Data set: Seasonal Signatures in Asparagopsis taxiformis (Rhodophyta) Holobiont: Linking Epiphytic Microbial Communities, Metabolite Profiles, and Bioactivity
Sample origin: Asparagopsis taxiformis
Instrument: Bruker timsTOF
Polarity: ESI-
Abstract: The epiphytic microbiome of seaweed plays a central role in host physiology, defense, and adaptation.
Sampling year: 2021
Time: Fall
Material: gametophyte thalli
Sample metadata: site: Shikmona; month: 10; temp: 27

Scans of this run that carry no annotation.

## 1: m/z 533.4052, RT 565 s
mass/charge: 126.905, 473.384, 474.386, 475.385
RelativeIntensity: 20, 100, 38, 10

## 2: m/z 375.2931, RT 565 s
mass/charge: 281.245
RelativeIntensity: 100

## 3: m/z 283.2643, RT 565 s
mass/charge: 282.252, 283.263
RelativeIntensity: 23, 100

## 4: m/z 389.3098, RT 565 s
mass/charge: 329.291
RelativeIntensity: 100

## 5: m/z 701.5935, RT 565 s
mass/charge: 126.906, 312.291, 456.266, 641.572, 642.573, 643.574
RelativeIntensity: 4, 6, 3, 100, 47, 16

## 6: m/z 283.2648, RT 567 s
mass/charge: 282.251, 283.262
RelativeIntensity: 20, 100

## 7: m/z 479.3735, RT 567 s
mass/charge: 126.904
RelativeIntensity: 100

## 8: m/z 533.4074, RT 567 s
mass/charge: 126.905, 387.265, 473.385, 474.386, 475.374
RelativeIntensity: 34, 3, 100, 32, 4

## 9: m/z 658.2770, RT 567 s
mass/charge: 126.905, 612.336
RelativeIntensity: 100, 65

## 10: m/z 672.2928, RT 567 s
mass/charge: 126.906, 284.259, 448.243, 611.330
RelativeIntensity: 52, 100, 48, 43

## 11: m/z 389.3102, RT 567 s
mass/charge: 329.287
RelativeIntensity: 100

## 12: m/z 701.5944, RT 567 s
mass/charge: 312.293, 641.574, 642.574, 643.577
RelativeIntensity: 4, 100, 58, 15

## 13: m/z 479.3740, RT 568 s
mass/charge: 403.265
RelativeIntensity: 100

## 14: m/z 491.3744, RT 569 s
mass/charge: 427.120
RelativeIntensity: 100

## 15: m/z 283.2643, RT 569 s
mass/charge: 221.066, 283.264
RelativeIntensity: 14, 100

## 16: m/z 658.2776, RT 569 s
mass/charge: 126.906
RelativeIntensity: 100

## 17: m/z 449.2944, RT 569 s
mass/charge: 356.847, 363.187, 364.186, 365.180, 381.195, 433.262, 434.254, 434.266
RelativeIntensity: 15, 100, 72, 21, 14, 94, 24, 26

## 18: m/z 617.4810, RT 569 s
mass/charge: 126.906, 280.984, 363.184, 364.187, 381.194, 466.289, 531.371, 532.378, 601.451, 602.453, 603.444, 617.474
RelativeIntensity: 64, 21, 98, 22, 42, 27, 100, 46, 67, 74, 26, 39

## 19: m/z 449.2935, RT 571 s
mass/charge: 126.903, 126.909, 363.186, 364.185, 365.182, 433.263, 434.266, 435.262
RelativeIntensity: 19, 16, 100, 42, 32, 51, 35, 16

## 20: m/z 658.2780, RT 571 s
mass/charge: 126.905, 284.258
RelativeIntensity: 73, 100

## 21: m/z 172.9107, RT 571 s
mass/charge: 154.944
RelativeIntensity: 100

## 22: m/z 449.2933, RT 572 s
mass/charge: 363.186, 364.187, 433.251, 433.267, 434.147, 434.267
RelativeIntensity: 100, 30, 17, 21, 10, 12

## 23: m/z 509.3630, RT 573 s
mass/charge: 126.907
RelativeIntensity: 100

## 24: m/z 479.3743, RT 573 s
mass/charge: 209.116
RelativeIntensity: 100

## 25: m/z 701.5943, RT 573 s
mass/charge: 312.292, 496.294, 516.274, 641.571, 642.577, 643.575
RelativeIntensity: 13, 3, 4, 100, 40, 7

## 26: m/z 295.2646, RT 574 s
mass/charge: 237.917, 295.264
RelativeIntensity: 7, 100

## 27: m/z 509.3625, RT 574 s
mass/charge: 509.258
RelativeIntensity: 100

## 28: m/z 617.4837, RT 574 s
mass/charge: 126.906, 363.184, 531.374, 601.450, 602.449, 617.481
RelativeIntensity: 81, 100, 58, 64, 61, 55

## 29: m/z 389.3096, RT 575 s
mass/charge: 295.264, 329.286, 330.273, 330.292
RelativeIntensity: 75, 100, 53, 88

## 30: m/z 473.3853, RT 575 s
mass/charge: 269.386, 473.386
RelativeIntensity: 9, 100
